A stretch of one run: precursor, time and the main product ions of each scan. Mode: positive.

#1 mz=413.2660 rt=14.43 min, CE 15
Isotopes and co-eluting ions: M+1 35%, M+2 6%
311.844:999 167.944:614 162.013:561 308.838:561 300.776:543 316.867:526 178.123:508 264.805:491 282.812:456 358.054:456 121.979:438 247.839:438 257.799:438 308.856:438 257.945:421 243.251:403 355.763:386 268.850:350 381.768:333 132.956:315 307.893:315 370.013:315

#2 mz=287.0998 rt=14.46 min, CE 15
209.875:999 209.869:224 166.933:216 142.002:176 210.882:176 223.744:159 227.878:157 192.874:155 230.879:147 159.895:135 212.867:131 263.890:131 227.883:121 268.907:118 231.960:106 226.895:98 115.967:90 132.908:90 148.086:90 149.904:90 157.914:90 202.891:90

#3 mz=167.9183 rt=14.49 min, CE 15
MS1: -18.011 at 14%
165.071:999 141.072:882

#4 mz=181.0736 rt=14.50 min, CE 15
181.073:999 124.339:916

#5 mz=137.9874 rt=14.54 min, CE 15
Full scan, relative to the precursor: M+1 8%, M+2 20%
135.529:999 114.221:879 127.265:756 121.404:559

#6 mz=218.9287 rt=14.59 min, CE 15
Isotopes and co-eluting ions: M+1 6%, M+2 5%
203.083:999 209.045:999 133.141:932 113.952:799 136.932:799 198.021:799 176.122:760 104.924:666 187.831:628 116.062:566 171.215:566 196.901:566 151.919:529 102.972:500 132.905:500 143.070:500 180.971:500 190.225:466

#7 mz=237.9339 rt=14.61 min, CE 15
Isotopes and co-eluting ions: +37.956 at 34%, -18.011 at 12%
133.912:999 159.953:928 136.894:839 120.952:731 135.911:696 196.909:678 113.940:642 132.906:571 153.910:518 136.909:464 186.925:428 195.911:428 137.923:375 151.922:375 180.072:375 150.914:369 113.907:339 169.930:339 131.923:321 177.919:319 149.909:303 150.918:291

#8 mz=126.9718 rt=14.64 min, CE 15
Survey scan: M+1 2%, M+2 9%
117.668:999

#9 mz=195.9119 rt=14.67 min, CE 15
120.957:999 140.956:801 156.052:761 141.923:601 137.975:561 118.918:476 131.118:461 107.951:401 110.896:401 134.893:381 151.881:381 158.005:355 120.064:280 170.086:280

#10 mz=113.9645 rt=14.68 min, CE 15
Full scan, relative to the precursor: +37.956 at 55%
106.092:999

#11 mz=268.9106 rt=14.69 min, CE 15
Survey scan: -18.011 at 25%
187.882:999 167.918:825 174.012:739 156.959:521 198.853:478 200.923:478 132.903:434 210.881:369 210.925:369 206.822:326 136.867:304

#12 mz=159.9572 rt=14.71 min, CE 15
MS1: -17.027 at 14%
107.047:999 113.965:500

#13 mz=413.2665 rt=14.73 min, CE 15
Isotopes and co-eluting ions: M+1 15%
391.278:999 321.159:897 215.067:794 272.717:768 311.959:768 311.847:743 172.028:717 236.766:692 249.840:615 351.808:615 264.800:589 283.815:589 413.261:589 238.877:563 312.371:538 301.969:512 288.835:487 302.261:487 331.801:487 357.839:487 212.006:461 265.228:461

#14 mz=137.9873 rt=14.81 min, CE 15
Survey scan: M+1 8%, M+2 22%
134.188:999

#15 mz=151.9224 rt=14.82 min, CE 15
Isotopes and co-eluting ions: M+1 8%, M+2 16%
110.060:999 144.682:681

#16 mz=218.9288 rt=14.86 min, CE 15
103.054:999 118.921:949 177.890:843 134.896:819 180.791:666 123.036:621 205.844:598 105.058:577 115.053:555 117.072:533 116.953:511 133.870:488 150.963:488 152.090:466 168.818:444 140.144:422 165.082:422 192.807:422 144.126:395 133.100:376 190.212:333

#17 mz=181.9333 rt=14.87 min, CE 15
153.962:999 122.956:890 145.030:652 102.032:413 124.051:413

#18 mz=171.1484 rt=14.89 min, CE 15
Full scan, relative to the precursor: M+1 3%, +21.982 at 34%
160.889:999 128.050:799 160.465:524 130.066:475

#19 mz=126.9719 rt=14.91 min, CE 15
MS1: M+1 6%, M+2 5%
101.203:999 105.603:874 115.182:874 116.618:791 119.799:708

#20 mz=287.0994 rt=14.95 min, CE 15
209.872:999 245.897:820 149.905:562 227.883:507 199.943:341 283.787:332 212.870:323 188.975:313 133.906:274 208.900:267 280.988:267 209.883:263 228.879:258 209.944:221 207.867:194 229.873:184 210.876:175 268.982:175 210.993:166 263.904:166 204.804:166 167.937:157

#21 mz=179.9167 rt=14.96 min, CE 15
124.050:999 100.935:656 122.039:588 121.952:457

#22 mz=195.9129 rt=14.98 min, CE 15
181.009:999 104.960:707 114.959:707 103.967:682 150.181:609 191.876:585 120.953:463 171.003:463 156.163:390 130.898:366 135.864:366 147.943:366 185.863:341

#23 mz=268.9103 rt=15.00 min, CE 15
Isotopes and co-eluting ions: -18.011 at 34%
180.890:999 173.079:701 166.935:631 235.077:631 192.912:561 213.122:491 133.911:398 134.899:333 192.891:333 208.903:280 238.879:280 126.100:263 195.879:245

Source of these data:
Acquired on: Waters SYNAPT G2-S
